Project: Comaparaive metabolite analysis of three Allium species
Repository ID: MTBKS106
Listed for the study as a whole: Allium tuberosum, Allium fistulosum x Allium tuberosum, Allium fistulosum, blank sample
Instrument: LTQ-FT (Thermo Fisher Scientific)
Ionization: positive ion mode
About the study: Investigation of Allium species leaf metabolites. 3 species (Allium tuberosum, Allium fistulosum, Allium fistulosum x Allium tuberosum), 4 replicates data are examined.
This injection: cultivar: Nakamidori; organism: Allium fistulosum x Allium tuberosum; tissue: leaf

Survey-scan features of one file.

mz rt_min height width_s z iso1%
612.291 44.28 1.5e4 30 - -
391.109 44.31 8.0e4 27 - -
485.266 44.31 2.1e4 30 - -
1101.665 44.31 1.9e4 81 1 73
760.579 44.31 1.5e4 14 - -
783.546 44.33 4.7e4 13 - -
810.938 44.33 3.2e4 50 - -
540.605 44.33 2.7e4 14 - -
541.275 44.36 1.6e4 13 - -
236.184 44.41 9.2e4 10 - -
315.094 44.41 3.5e4 45 - -
498.274 44.41 2.0e4 22 - -
378.029 44.47 3.4e4 11 - -
1056.595 44.47 2.8e4 10 - -
485.266 44.49 3.1e4 21 - -
601.427 44.49 2.9e4 10 - -
811.406 44.52 3.6e4 42 - -
249.206 44.52 2.9e4 26 - -
537.159 44.52 2.1e4 40 - -
540.605 44.52 2.0e4 24 - -
297.137 44.52 1.9e4 16 - -
876.553 44.52 1.6e4 21 - -
419.250 44.52 1.6e4 19 - -
686.189 44.55 1.9e4 32 - -
1495.724 44.55 1.7e4 10 - -
618.519 44.57 3.2e4 77 - -
758.556 44.57 1.8e4 108 - -
810.881 44.60 3.0e4 58 - -
619.438 44.60 1.7e4 14 - -
224.012 44.60 1.7e4 32 - -
753.570 44.60 1.5e4 38 - -
538.142 44.60 1.4e4 34 - -
308.001 44.62 3.6e4 45 - -
777.235 44.62 1.9e4 22 - -
236.185 44.65 8.9e4 10 - -
704.212 44.65 2.4e4 42 - -
611.278 44.65 1.5e4 19 - -
941.624 44.68 6.0e4 88 - -
759.575 44.68 5.9e4 348 - -
705.423 44.68 3.3e4 26 - -
876.051 44.68 1.6e4 16 - -
779.546 44.68 1.6e4 21 - -
958.651 44.71 3.8e4 51 1 68
780.572 44.71 2.5e4 74 - -
465.128 44.73 8.5e4 55 - -
741.528 44.73 3.8e4 372 - -
464.124 44.73 2.1e4 10 - -
676.421 44.76 4.9e4 11 - -
818.416 44.76 2.3e4 64 - -
658.410 44.78 1.9e4 10 - -
706.426 44.78 1.8e4 13 - -
718.468 44.81 6.2e4 13 1 48
389.119 44.81 5.2e4 6 - -
783.546 44.81 5.1e4 19 - -
610.296 44.81 3.6e4 141 - -
702.473 44.81 3.3e4 11 - -
660.425 44.84 5.3e4 11 - -
669.175 44.84 1.6e4 27 - -
520.139 44.87 2.3e4 21 - -
811.441 44.87 1.4e4 27 - -
634.410 44.89 8.7e4 13 1 49
694.468 44.92 3.3e4 8 - -
482.155 44.92 1.5e4 40 - -
249.206 44.95 2.5e4 10 - -
779.570 44.97 6.0e4 85 - -
309.998 45.00 3.3e4 50 - -
509.289 45.00 2.4e4 24 - -
297.137 45.00 2.2e4 16 - -
485.768 45.00 2.1e4 27 - -
617.516 45.03 6.5e4 103 - -
477.280 45.03 3.0e4 35 - -
784.546 45.03 1.6e4 35 - -
464.125 45.03 1.5e4 18 - -
391.109 45.11 8.9e4 16 1 18
463.137 45.16 4.0e4 27 - -
521.137 45.16 2.0e4 21 - -
591.510 45.16 1.7e4 18 - -
376.027 45.16 1.6e4 49 - -
315.094 45.19 2.7e4 18 - -
249.206 45.19 2.6e4 18 - -
715.513 45.19 1.6e4 60 - -
740.509 45.19 1.5e4 36 - -
465.134 45.21 1.6e4 24 - -
758.545 45.21 1.5e4 13 - -
669.175 45.21 1.4e4 10 - -
376.043 45.24 5.9e4 31 - -
942.628 45.24 3.5e4 80 - -
483.051 45.24 2.0e4 6 - -
465.122 45.24 1.5e4 44 - -
782.627 45.27 1.5e4 60 - -
611.158 45.27 1.5e4 48 - -
810.374 45.29 2.7e4 57 1 49
810.340 45.29 1.5e4 60 - -
555.184 45.29 1.5e4 52 - -
308.001 45.32 4.2e4 36 - -
378.029 45.35 4.6e4 50 - -
309.998 45.35 3.9e4 45 - -
780.558 45.35 1.4e4 17 - -
583.416 45.41 7.2e4 12 1 38
618.431 45.41 5.5e4 10 1 37
